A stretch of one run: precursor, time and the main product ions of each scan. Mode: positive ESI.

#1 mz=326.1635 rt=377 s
95.0408 | 7; 127.0975 | 12; 164.1628 | 11; 179.0532 | 22; 225.1808 | 7; 238.0861 | 9; 240.3052 | 11; 243.1681 | 56; 244.2123 | 8; 251.0628 | 18; 252.2621 | 15; 266.2940 | 18; 267.2660 | 26; 268.2653 | 15; 280.2643 | 16; 281.2788 | 71; 284.0472 | 14; 291.1937 | 18; 294.2233 | 9; 298.3147 | 25; 308.3380 | 100; 309.2668 | 89

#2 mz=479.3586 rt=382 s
109.0722 | 2; 132.0011 | 2; 181.1005 | 3; 292.2600 | 14; 335.2255 | 3; 359.1443 | 3; 376.3282 | 3; 381.2472 | 4; 388.3382 | 5; 392.3298 | 72; 394.2177 | 3; 403.2159 | 7; 416.3128 | 5; 419.4829 | 9; 421.3779 | 5; 434.3180 | 23; 435.1383 | 2; 443.2684 | 3; 444.3914 | 17; 461.3047 | 16; 462.2907 | 100; 463.0506 | 4

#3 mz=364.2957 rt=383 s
101.0594 | 2; 140.1436 | 10; 280.0620 | 1; 280.1655 | 3; 346.2491 | 100

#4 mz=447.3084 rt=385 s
99.0944 | 6; 123.0313 | 4; 141.1213 | 19; 171.1901 | 6; 241.1877 | 8; 289.2036 | 70; 307.3250 | 8; 333.2284 | 15; 345.3488 | 10; 348.3593 | 13; 360.3617 | 10; 363.2756 | 6; 373.4451 | 6; 387.3630 | 15; 388.3078 | 14; 389.3135 | 100; 391.3649 | 8; 402.3719 | 89; 419.5006 | 4; 429.3237 | 31; 430.2594 | 20; 431.2193 | 42

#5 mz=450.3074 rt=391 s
122.9917 | 9; 139.0766 | 11; 183.1003 | 10; 278.2232 | 19; 285.2050 | 18; 287.2406 | 9; 292.3572 | 11; 317.3635 | 11; 330.2341 | 20; 331.3915 | 11; 369.3904 | 17; 372.3786 | 21; 376.4015 | 10; 387.3848 | 58; 390.3442 | 29; 392.4034 | 100; 405.4356 | 35; 418.5002 | 10; 420.3767 | 9; 432.7162 | 92; 433.4536 | 84; 442.3634 | 10

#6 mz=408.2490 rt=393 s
260.1689 | 1; 292.2047 | 100; 306.1565 | 1; 308.2072 | 1; 332.2695 | 27; 336.2993 | 1; 345.2845 | 1; 360.2819 | 12; 361.2862 | 5; 362.2590 | 7; 363.3267 | 6; 374.3395 | 1; 390.3488 | 3; 391.3334 | 4

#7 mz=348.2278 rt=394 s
99.0527 | 25; 112.9677 | 17; 148.9245 | 13; 150.9716 | 9; 211.1005 | 11; 246.2546 | 16; 251.3010 | 9; 264.1943 | 14; 265.1495 | 24; 274.2297 | 29; 290.1233 | 19; 292.3150 | 11; 297.3277 | 11; 301.6700 | 8; 302.3728 | 21; 303.1315 | 10; 306.2653 | 12; 313.2640 | 18; 316.2611 | 12; 320.2390 | 33; 330.2636 | 100; 331.3127 | 49

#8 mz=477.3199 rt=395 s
249.1774 | 6; 329.1969 | 7; 333.0985 | 7; 352.0040 | 4; 372.4612 | 11; 375.2818 | 22; 390.3017 | 14; 414.4225 | 35; 417.2397 | 12; 418.3002 | 5; 419.3095 | 61; 430.8332 | 4; 432.3591 | 100; 433.2874 | 10; 434.3815 | 5; 445.5004 | 11; 446.2514 | 4; 447.2453 | 6; 448.1696 | 5; 451.5361 | 4; 459.4346 | 47; 460.4049 | 57

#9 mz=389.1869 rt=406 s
104.9932 | 39; 106.0074 | 29; 107.0536 | 7; 119.0299 | 3; 126.9934 | 3; 127.9692 | 3; 128.9738 | 2; 139.0661 | 3; 234.1485 | 3; 247.1452 | 5; 265.1551 | 4; 266.1579 | 5; 267.1154 | 4; 281.1877 | 7; 282.1615 | 9; 283.1507 | 19; 315.3207 | 2; 329.2246 | 6; 333.1528 | 100; 344.2471 | 3; 371.2872 | 12; 372.2683 | 6

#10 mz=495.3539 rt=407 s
184.1666 | 12; 324.0316 | 11; 338.3025 | 14; 372.3331 | 100; 375.2222 | 13; 388.4567 | 10; 390.4463 | 14; 408.3561 | 30; 410.2651 | 12; 413.4120 | 17; 419.2264 | 25; 432.4084 | 26; 437.3884 | 34; 439.2328 | 71; 449.3805 | 9; 450.5025 | 29; 451.4697 | 12; 459.4647 | 11; 463.5664 | 34; 477.3773 | 44; 478.2609 | 45; 486.6529 | 23

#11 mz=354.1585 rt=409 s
103.0419 | 57; 175.1228 | 41; 181.1982 | 7; 192.2045 | 9; 214.1051 | 6; 227.8195 | 7; 251.1012 | 11; 252.1734 | 25; 267.2836 | 9; 270.1217 | 7; 271.0579 | 13; 280.2957 | 9; 291.3202 | 9; 294.0917 | 14; 298.1898 | 6; 308.3319 | 13; 309.2806 | 16; 318.3096 | 12; 322.3119 | 6; 336.2520 | 100; 337.3076 | 55; 339.3228 | 6

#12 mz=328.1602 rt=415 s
103.0662 | 7; 153.8617 | 10; 168.0816 | 7; 182.2014 | 8; 191.1744 | 7; 225.1219 | 11; 230.1808 | 7; 245.1110 | 16; 250.9785 | 25; 252.0589 | 63; 253.0040 | 29; 254.2729 | 31; 265.2444 | 20; 268.2348 | 11; 269.2162 | 13; 282.2558 | 8; 283.2087 | 40; 287.1793 | 7; 293.2816 | 22; 296.1864 | 16; 310.3209 | 100; 311.2561 | 89

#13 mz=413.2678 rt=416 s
88.0868 | 100; 195.1503 | 8; 223.1640 | 6; 241.2248 | 6; 255.1876 | 19; 267.1106 | 8; 269.2835 | 10; 295.2675 | 6; 297.1816 | 12; 315.0341 | 6; 323.2711 | 8; 327.2912 | 9; 339.2669 | 10; 353.2765 | 33; 355.2975 | 24; 368.3223 | 38; 369.3865 | 7; 377.2385 | 12; 381.3894 | 6; 395.2365 | 30; 396.3134 | 42; 405.3277 | 12

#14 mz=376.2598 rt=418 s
125.0686 | 2; 141.0060 | 2; 173.1929 | 2; 191.1591 | 2; 209.1252 | 12; 210.1429 | 2; 219.1486 | 2; 270.2255 | 2; 275.2503 | 6; 292.2808 | 7; 293.2071 | 100; 295.3198 | 6; 302.1930 | 46; 303.1960 | 2; 313.2749 | 7; 316.1767 | 2; 318.2524 | 2; 320.2681 | 7; 331.3884 | 3; 357.4437 | 8; 358.2750 | 62; 359.3992 | 5

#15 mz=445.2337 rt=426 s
167.1894 | 3; 211.1147 | 3; 265.2201 | 6; 285.2539 | 3; 296.1676 | 4; 313.2855 | 4; 329.2618 | 4; 340.2687 | 3; 341.1087 | 12; 369.4550 | 6; 371.2774 | 6; 372.2800 | 5; 381.4262 | 4; 385.0050 | 11; 387.4022 | 16; 399.4651 | 3; 400.2494 | 6; 412.3792 | 5; 427.4283 | 16; 429.1058 | 100; 429.7436 | 3; 436.9046 | 11

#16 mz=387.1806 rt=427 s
96.9962 | 4; 103.0772 | 1; 104.9941 | 100; 108.9411 | 2; 118.9339 | 6; 126.9282 | 15; 136.9801 | 2; 144.9594 | 5; 187.0912 | 2; 203.0476 | 2; 233.0911 | 6; 245.0508 | 4; 263.0345 | 16; 265.0669 | 10; 281.0722 | 46; 369.2935 | 4

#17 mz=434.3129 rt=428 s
106.1210 | 2; 265.1668 | 1; 267.2294 | 3; 268.2509 | 2; 269.1922 | 3; 282.1371 | 3; 283.1593 | 2; 292.2780 | 6; 334.4106 | 1; 370.3632 | 2; 371.3948 | 5; 374.2897 | 3; 375.1244 | 1; 376.3446 | 55; 387.3700 | 6; 388.2844 | 64; 389.2610 | 100; 392.3373 | 7; 416.2483 | 8; 417.3568 | 2

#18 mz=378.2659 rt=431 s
209.1343 | 7; 210.1717 | 5; 211.1214 | 3; 293.2315 | 40; 294.2318 | 100; 295.1997 | 32; 302.2217 | 11; 303.2505 | 43; 304.2267 | 15; 359.3905 | 85; 360.3976 | 24

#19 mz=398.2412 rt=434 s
109.0900 | 4; 177.0123 | 2; 210.1178 | 4; 225.1715 | 4; 236.1088 | 3; 279.2314 | 5; 280.0589 | 6; 296.2455 | 2; 297.1020 | 6; 313.1301 | 3; 322.2752 | 4; 326.2096 | 3; 335.3044 | 5; 340.2697 | 4; 342.3631 | 3; 352.6938 | 5; 353.3654 | 7; 362.9724 | 10; 366.1817 | 6; 367.9462 | 3; 380.2061 | 100; 381.2963 | 30

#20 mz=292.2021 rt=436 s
70.0837 | 2; 115.0241 | 2; 125.0941 | 3; 126.0404 | 4; 130.9841 | 2; 160.0148 | 3; 175.2086 | 2; 178.0749 | 3; 180.1643 | 2; 207.2099 | 2; 209.1018 | 100; 210.0306 | 27; 218.1892 | 6; 219.1748 | 2; 236.1071 | 7; 246.1580 | 5; 247.0566 | 7; 248.0961 | 3; 260.1652 | 2; 273.2257 | 2; 274.1779 | 39; 275.2374 | 47

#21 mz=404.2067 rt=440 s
105.0697 | 100; 124.8524 | 37; 183.9863 | 39; 202.1159 | 50; 207.0404 | 41; 208.0064 | 42; 233.1167 | 60; 360.2130 | 33; 381.4434 | 36; 392.4290 | 49

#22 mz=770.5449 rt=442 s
256.0737 | 31; 329.3618 | 15; 377.4399 | 28; 393.4619 | 32; 395.3645 | 100; 418.3057 | 29; 457.3708 | 16; 461.5419 | 11; 517.5833 | 19; 597.2960 | 18; 633.1426 | 29; 655.0492 | 26; 667.2865 | 12; 681.3763 | 26; 682.4087 | 18; 685.4603 | 12; 710.3086 | 12; 711.9421 | 36; 725.1257 | 11; 742.5461 | 20; 752.8129 | 13; 753.6436 | 61

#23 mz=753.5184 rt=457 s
140.8371 | 3; 172.9818 | 2; 173.1479 | 2; 194.9469 | 3; 216.0723 | 2; 217.2429 | 2; 281.7773 | 3; 294.7593 | 2; 370.7265 | 3; 376.2599 | 51; 377.2627 | 100; 378.2653 | 53; 403.2286 | 3; 408.7717 | 2; 495.7645 | 3; 597.8818 | 3

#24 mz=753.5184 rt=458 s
376.3011 | 62; 377.2994 | 100; 378.3007 | 62

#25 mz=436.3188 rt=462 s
147.9875 | 1; 234.0968 | 1; 243.1393 | 1; 248.9647 | 1; 296.3277 | 1; 306.3062 | 2; 323.0829 | 3; 335.3882 | 3; 348.0393 | 2; 349.3593 | 2; 352.1873 | 1; 373.7340 | 2; 376.3530 | 40; 377.3182 | 100; 378.3765 | 15; 390.3921 | 2; 391.4030 | 7; 392.6981 | 2; 417.7755 | 2; 421.8551 | 1

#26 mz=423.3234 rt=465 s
377.2632 | 18; 378.2654 | 100; 423.3222 | 18

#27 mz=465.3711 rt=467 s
307.1282 | 6; 335.3091 | 5; 349.2151 | 5; 355.2899 | 4; 363.2516 | 4; 364.2398 | 4; 376.3714 | 56; 377.2393 | 45; 378.2482 | 100; 379.2063 | 4; 381.2397 | 5; 389.2951 | 7; 402.3456 | 53; 405.0520 | 12; 405.8987 | 11; 407.2269 | 7; 420.2982 | 18; 422.2993 | 4; 429.4930 | 8; 433.2687 | 3; 447.2711 | 32; 448.3391 | 13

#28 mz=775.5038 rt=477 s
398.2413 | 58; 399.2449 | 100; 400.2475 | 59

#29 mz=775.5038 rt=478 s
398.3260 | 52; 399.3209 | 100; 400.3257 | 57

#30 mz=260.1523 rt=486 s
175.0867 | 1; 176.0709 | 1; 176.0947 | 2; 177.0789 | 1; 245.1290 | 18; 260.1506 | 100

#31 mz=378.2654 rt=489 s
209.0591 | 6; 210.0950 | 7; 276.1409 | 3; 293.1884 | 28; 294.1879 | 100; 295.1861 | 21; 302.2009 | 9; 303.2155 | 44; 304.2007 | 7; 359.2858 | 72; 360.3633 | 21

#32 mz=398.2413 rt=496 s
120.0917 | 4; 199.0945 | 2; 205.1651 | 4; 231.2734 | 4; 241.2994 | 2; 271.2600 | 3; 283.2279 | 3; 292.2890 | 3; 300.3730 | 6; 327.3347 | 4; 333.0370 | 2; 335.2805 | 11; 337.3595 | 3; 339.2790 | 6; 340.3582 | 9; 342.2475 | 3; 352.3221 | 7; 363.3498 | 4; 370.4353 | 5; 375.3555 | 2; 380.3232 | 100; 381.3916 | 30

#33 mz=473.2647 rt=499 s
201.0298 | 14; 257.2460 | 15; 295.2751 | 19; 353.3807 | 27; 371.3139 | 54; 374.3079 | 15; 390.3365 | 14; 396.4368 | 16; 400.4027 | 16; 413.0817 | 34; 414.1948 | 28; 415.3259 | 31; 417.4359 | 33; 425.4033 | 23; 426.5013 | 40; 428.2876 | 17; 437.3122 | 14; 448.0670 | 14; 454.7130 | 17; 455.4704 | 100; 456.4547 | 52; 462.3610 | 16

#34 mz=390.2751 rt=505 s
100.0468 | 5; 129.0291 | 8; 140.1199 | 4; 141.0649 | 6; 226.9337 | 6; 251.2365 | 7; 293.2401 | 30; 302.3345 | 9; 306.2132 | 20; 307.3561 | 28; 316.3232 | 21; 327.1889 | 8; 332.2094 | 7; 334.1242 | 5; 346.0750 | 10; 352.3015 | 6; 355.2614 | 5; 358.4417 | 5; 360.0291 | 9; 372.2337 | 100; 373.2145 | 55; 374.3304 | 6

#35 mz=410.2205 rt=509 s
215.1817 | 8; 224.9391 | 11; 237.1244 | 11; 290.2060 | 11; 297.7224 | 9; 308.2076 | 10; 309.2442 | 43; 327.2469 | 27; 333.3868 | 12; 336.1442 | 46; 337.0959 | 9; 350.2257 | 9; 352.3515 | 12; 365.3102 | 10; 366.3677 | 12; 374.3028 | 16; 377.3368 | 7; 380.7245 | 7; 391.4649 | 23; 392.2712 | 100; 393.2981 | 67; 394.4011 | 7

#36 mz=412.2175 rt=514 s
122.0690 | 7; 209.2182 | 7; 227.0444 | 10; 257.2261 | 9; 295.1860 | 10; 311.1515 | 7; 327.1367 | 8; 328.2247 | 36; 329.2412 | 29; 337.2389 | 34; 338.1896 | 30; 351.2213 | 31; 352.3253 | 17; 354.3388 | 11; 359.1589 | 10; 370.9361 | 11; 380.3049 | 11; 393.3293 | 68; 394.3101 | 100; 395.3475 | 99; 402.7795 | 10; 403.7898 | 7

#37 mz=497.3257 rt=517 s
138.9852 | 4; 256.9807 | 5; 265.1449 | 4; 340.4160 | 5; 351.3539 | 15; 369.2003 | 6; 374.2009 | 4; 376.2111 | 7; 379.2739 | 6; 387.3630 | 4; 410.3085 | 100; 413.2692 | 6; 419.4102 | 4; 434.3076 | 9; 437.4175 | 8; 439.1576 | 8; 453.0018 | 23; 454.3273 | 10; 455.0393 | 8; 479.4137 | 63; 480.5427 | 52; 488.8694 | 6

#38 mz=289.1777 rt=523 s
89.1225 | 5; 106.1433 | 37; 149.0833 | 12; 163.1151 | 8; 167.1206 | 9; 177.1127 | 3; 189.2287 | 10; 190.0526 | 3; 201.2340 | 5; 203.1735 | 7; 207.1062 | 7; 215.0740 | 6; 219.2176 | 7; 227.2518 | 7; 228.1480 | 6; 229.1714 | 18; 233.2389 | 4; 243.2468 | 28; 244.1342 | 5; 253.2367 | 10; 271.2835 | 100; 272.1709 | 5

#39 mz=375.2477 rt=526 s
97.0561 | 2; 98.0726 | 3; 138.1798 | 2; 209.1926 | 8; 219.2791 | 3; 230.8750 | 2; 253.2984 | 4; 254.1092 | 3; 260.2935 | 3; 270.3031 | 15; 275.2754 | 3; 287.3564 | 3; 290.1738 | 2; 292.1619 | 4; 293.2428 | 100; 300.8943 | 3; 302.2663 | 45; 315.2539 | 7; 328.3888 | 2; 329.2291 | 3; 357.4322 | 28; 358.3048 | 95

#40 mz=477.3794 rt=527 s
102.1089 | 100; 250.2265 | 5; 302.2892 | 3; 348.4120 | 2; 364.4406 | 4; 376.4045 | 17; 378.3703 | 3; 385.2120 | 3; 390.3938 | 26; 393.0965 | 2; 400.2953 | 3; 403.0558 | 3; 404.4110 | 3; 410.4478 | 3; 417.3434 | 6; 419.3956 | 3; 421.3424 | 6; 442.5336 | 3; 459.3192 | 18; 460.3853 | 16; 461.3097 | 3; 469.1131 | 18

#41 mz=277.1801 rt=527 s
93.0697 | 14; 95.0855 | 5; 109.1011 | 79; 127.1114 | 5; 135.0805 | 11; 137.0961 | 33; 149.0598 | 100; 155.1069 | 13; 165.0905 | 5; 189.1276 | 15; 191.1060 | 5; 201.1282 | 5; 203.1448 | 3; 215.1431 | 25; 217.1214 | 3; 217.1588 | 44; 221.1176 | 15; 241.1936 | 3; 249.2209 | 5; 259.1693 | 38; 259.2066 | 4; 277.1781 | 81

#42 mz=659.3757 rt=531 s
226.7417 | 21; 230.0144 | 17; 258.2531 | 15; 287.2586 | 15; 295.7801 | 27; 335.3019 | 18; 347.4121 | 15; 350.0942 | 17; 368.3911 | 23; 374.0131 | 19; 395.2651 | 20; 403.0046 | 17; 463.0542 | 14; 557.2650 | 19; 572.0803 | 31; 597.4012 | 22; 613.6791 | 41; 615.0266 | 28; 635.7946 | 56; 639.2311 | 27; 641.5662 | 100; 642.6998 | 45

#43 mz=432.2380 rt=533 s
98.9840 | 26; 100.9056 | 3; 105.0689 | 4; 133.0862 | 6; 164.8611 | 2; 208.9535 | 5; 210.9505 | 8; 268.8973 | 3; 289.1512 | 3; 308.1074 | 3; 331.1307 | 95; 387.1935 | 100; 415.2290 | 7

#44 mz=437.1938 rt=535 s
210.1664 | 26; 243.1640 | 8; 288.0393 | 13; 332.3376 | 8; 333.2008 | 17; 336.3670 | 12; 349.3572 | 12; 350.4021 | 7; 361.7534 | 10; 363.4178 | 10; 374.0350 | 18; 377.1270 | 38; 378.4015 | 14; 379.3387 | 25; 384.2646 | 12; 391.2944 | 32; 392.3907 | 74; 401.3417 | 13; 404.2962 | 7; 419.3098 | 100; 420.3732 | 66; 428.5220 | 12

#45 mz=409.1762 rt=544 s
182.9803 | 4; 210.2459 | 3; 267.2452 | 3; 279.3206 | 4; 297.1547 | 5; 306.2763 | 5; 308.2296 | 15; 309.2121 | 4; 326.1756 | 3; 327.2776 | 18; 336.2194 | 10; 349.2139 | 13; 351.1795 | 8; 363.3344 | 3; 364.3493 | 4; 365.2579 | 4; 373.3761 | 6; 390.3907 | 11; 391.3184 | 61; 392.3163 | 100; 393.2537 | 4; 394.3160 | 18

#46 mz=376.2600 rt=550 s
123.1329 | 9; 177.2110 | 5; 210.1332 | 6; 231.2800 | 6; 247.0226 | 11; 257.1590 | 8; 263.2201 | 9; 279.2444 | 5; 289.1810 | 11; 293.3101 | 100; 294.1760 | 41; 295.1487 | 5; 302.2602 | 55; 303.2903 | 12; 307.2492 | 6; 317.2346 | 16; 318.3487 | 6; 319.1765 | 6; 331.3156 | 24; 332.3811 | 10; 341.2704 | 4; 359.3218 | 82

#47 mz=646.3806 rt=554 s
183.1605 | 3; 201.1457 | 9; 268.1975 | 2; 283.3041 | 2; 284.2860 | 5; 313.1782 | 1; 329.3547 | 2; 401.3736 | 24; 409.3625 | 2; 469.4442 | 3; 529.4717 | 11; 534.5651 | 5; 557.5224 | 3; 558.5895 | 4; 561.1985 | 2; 583.3874 | 2; 586.4135 | 2; 601.4083 | 100; 618.3778 | 1; 628.2549 | 2; 629.4915 | 7; 638.2061 | 2

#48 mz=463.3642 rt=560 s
139.0981 | 5; 163.0626 | 7; 209.0880 | 7; 213.2719 | 6; 288.1792 | 8; 293.2194 | 7; 337.2170 | 6; 361.3140 | 13; 376.3799 | 100; 378.3314 | 7; 379.4601 | 6; 389.4266 | 6; 403.1698 | 52; 405.2043 | 11; 407.2570 | 65; 417.4612 | 10; 419.3566 | 11; 421.2766 | 6; 429.3677 | 6; 431.4776 | 18; 445.3762 | 48; 446.2312 | 75

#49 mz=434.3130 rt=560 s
98.9843 | 54; 163.8427 | 15; 210.1852 | 19; 255.1058 | 16; 278.2060 | 14; 278.2302 | 15; 280.1065 | 15; 333.1396 | 26; 335.9880 | 15; 350.2429 | 65; 376.2601 | 100; 416.2908 | 78

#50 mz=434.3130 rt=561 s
99.0352 | 7; 149.1777 | 5; 210.9939 | 6; 267.1527 | 5; 306.2303 | 6; 322.9608 | 15; 332.2344 | 5; 333.3460 | 9; 345.2797 | 5; 350.3858 | 6; 360.2356 | 5; 371.4484 | 4; 374.4206 | 9; 376.3395 | 28; 388.2297 | 7; 389.2812 | 18; 390.2416 | 6; 402.2964 | 6; 416.4417 | 100; 417.2616 | 19; 425.6543 | 11; 426.3945 | 11

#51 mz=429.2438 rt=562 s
181.1795 | 2; 225.0825 | 1; 241.0927 | 1; 267.0885 | 2; 285.2528 | 1; 295.1723 | 3; 297.2978 | 2; 318.9725 | 13; 341.1374 | 15; 342.0499 | 2; 353.3643 | 1; 357.3197 | 2; 359.0988 | 2; 369.3976 | 3; 371.1259 | 4; 373.3856 | 1; 385.2135 | 2; 393.1951 | 1; 394.4526 | 1; 411.3850 | 13; 412.2728 | 100; 412.9906 | 1

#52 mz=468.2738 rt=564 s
155.1210 | 6; 205.1121 | 10; 276.2053 | 7; 321.3836 | 13; 350.4032 | 6; 352.2369 | 9; 363.8829 | 7; 364.7461 | 12; 381.3322 | 14; 384.1900 | 6; 408.4788 | 15; 409.1806 | 13; 410.3950 | 60; 422.3768 | 10; 432.2635 | 7; 433.2856 | 9; 435.7404 | 12; 438.4008 | 11; 450.4088 | 36; 451.4664 | 100; 459.4696 | 8; 468.2728 | 8

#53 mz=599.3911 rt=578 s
184.0587 | 24; 216.1759 | 25; 298.2381 | 100; 299.1241 | 6; 302.2014 | 5; 376.1842 | 4; 385.2659 | 21; 445.3078 | 4; 458.4960 | 3; 459.4135 | 8; 467.4857 | 18; 498.4380 | 4; 499.4769 | 50; 519.8746 | 12; 524.1910 | 4; 539.3259 | 5; 541.4651 | 5; 543.4901 | 3; 554.4971 | 16; 555.3439 | 6; 581.3608 | 8; 582.3057 | 12

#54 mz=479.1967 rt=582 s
102.1276 | 49; 103.1311 | 18; 128.9536 | 4; 132.0110 | 4; 140.9276 | 3; 163.0518 | 10; 179.0477 | 10; 193.0622 | 13; 245.8461 | 5; 245.8594 | 4; 308.1966 | 17; 326.2997 | 4; 374.2430 | 16; 392.2538 | 53; 402.2393 | 71; 423.1323 | 35; 479.1955 | 100

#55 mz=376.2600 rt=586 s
115.0186 | 5; 203.0481 | 7; 209.1793 | 8; 271.3120 | 5; 275.1826 | 8; 291.1202 | 13; 292.1930 | 9; 293.1812 | 100; 302.2565 | 25; 303.0981 | 7; 311.3535 | 9; 313.2621 | 10; 316.2403 | 9; 318.3248 | 6; 319.3037 | 6; 324.0521 | 5; 325.2850 | 5; 330.3556 | 6; 331.2611 | 82; 331.9424 | 5; 341.2816 | 7; 359.3260 | 26

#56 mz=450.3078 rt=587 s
125.0444 | 1; 131.1301 | 1; 183.0678 | 1; 225.2408 | 3; 231.1118 | 1; 330.2895 | 1; 334.2481 | 1; 361.3310 | 1; 363.3456 | 1; 376.3903 | 2; 377.3385 | 4; 387.3527 | 2; 390.2798 | 3; 392.2898 | 100; 405.2860 | 10; 406.2234 | 2; 414.1121 | 1; 423.3364 | 1; 432.3177 | 12; 433.3574 | 7; 434.2478 | 1

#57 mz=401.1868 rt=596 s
119.0501 | 48; 128.9539 | 54; 147.8304 | 36; 271.1221 | 37; 282.2046 | 35; 330.2387 | 43; 343.1307 | 100; 380.3072 | 38

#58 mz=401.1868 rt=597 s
111.0087 | 7; 173.1095 | 7; 196.1272 | 9; 217.2271 | 13; 221.2268 | 11; 247.1707 | 9; 265.1854 | 11; 269.2567 | 23; 270.2591 | 9; 300.2808 | 22; 313.2893 | 23; 316.0694 | 7; 323.2253 | 16; 338.2778 | 11; 341.0625 | 31; 345.3810 | 15; 354.3749 | 7; 355.1936 | 7; 356.4101 | 10; 365.2946 | 23; 383.2677 | 100; 384.3787 | 11

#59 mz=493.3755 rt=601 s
118.0885 | 9; 250.2174 | 5; 268.9952 | 4; 293.1695 | 4; 327.2715 | 6; 337.2682 | 4; 374.2483 | 6; 379.3956 | 6; 380.3599 | 7; 381.3877 | 17; 391.4174 | 4; 392.3297 | 100; 394.2903 | 4; 405.3895 | 5; 409.4116 | 6; 417.3974 | 4; 433.2863 | 12; 435.2572 | 7; 439.3855 | 12; 448.3331 | 100; 475.3968 | 47; 476.3961 | 48

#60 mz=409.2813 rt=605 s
183.2086 | 4; 213.2465 | 5; 235.2166 | 5; 293.2724 | 7; 308.2943 | 8; 309.2762 | 6; 320.3701 | 4; 321.3254 | 6; 336.4008 | 8; 347.2854 | 6; 349.2770 | 21; 350.1046 | 10; 351.1694 | 5; 353.4252 | 8; 356.4377 | 12; 363.4173 | 13; 364.3477 | 20; 365.2527 | 6; 373.4225 | 14; 374.4279 | 17; 391.4688 | 100; 393.3324 | 7

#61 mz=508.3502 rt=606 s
270.2872 | 13; 271.1360 | 15; 299.2801 | 15; 301.2260 | 14; 377.3914 | 23; 378.2910 | 19; 395.3877 | 18; 406.2660 | 14; 421.3520 | 31; 423.4524 | 20; 424.3092 | 14; 428.3520 | 14; 432.1466 | 21; 448.4413 | 31; 450.4311 | 29; 451.1388 | 19; 465.2738 | 22; 476.5033 | 25; 482.2505 | 25; 490.4089 | 98; 491.3239 | 100; 500.2699 | 31

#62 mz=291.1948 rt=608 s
109.1254 | 5; 123.1029 | 14; 133.0822 | 10; 136.9471 | 6; 151.1482 | 26; 163.1694 | 6; 169.1829 | 15; 190.1781 | 12; 205.2252 | 5; 207.1273 | 26; 217.2103 | 8; 221.2153 | 11; 223.1780 | 6; 233.2501 | 10; 234.2005 | 13; 235.2387 | 10; 245.2617 | 8; 247.2695 | 8; 255.2328 | 4; 263.1519 | 8; 273.2892 | 100; 274.1079 | 8

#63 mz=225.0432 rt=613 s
105.0334 | 100; 108.9037 | 2; 109.1018 | 2; 123.1172 | 2; 125.0944 | 1; 137.1317 | 1; 151.1121 | 1; 152.1420 | 1; 165.0547 | 3; 166.9575 | 63; 179.1796 | 3; 183.1128 | 2; 184.9676 | 3; 197.0952 | 5; 207.1134 | 3; 207.1429 | 1; 207.1740 | 6; 209.0292 | 27; 211.0085 | 9

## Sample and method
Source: Homo sapiens
Acquired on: LTQ Orbitrap Velos
Preparation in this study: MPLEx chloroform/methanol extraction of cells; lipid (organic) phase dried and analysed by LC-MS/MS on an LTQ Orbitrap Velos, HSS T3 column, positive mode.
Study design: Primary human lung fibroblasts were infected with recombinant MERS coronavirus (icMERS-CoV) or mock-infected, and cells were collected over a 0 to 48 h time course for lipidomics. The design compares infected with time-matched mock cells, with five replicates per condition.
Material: primary lung fibroblasts
Treatment: icMERS-CoV infection
Method: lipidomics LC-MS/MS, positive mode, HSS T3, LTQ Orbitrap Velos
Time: 24 h
Data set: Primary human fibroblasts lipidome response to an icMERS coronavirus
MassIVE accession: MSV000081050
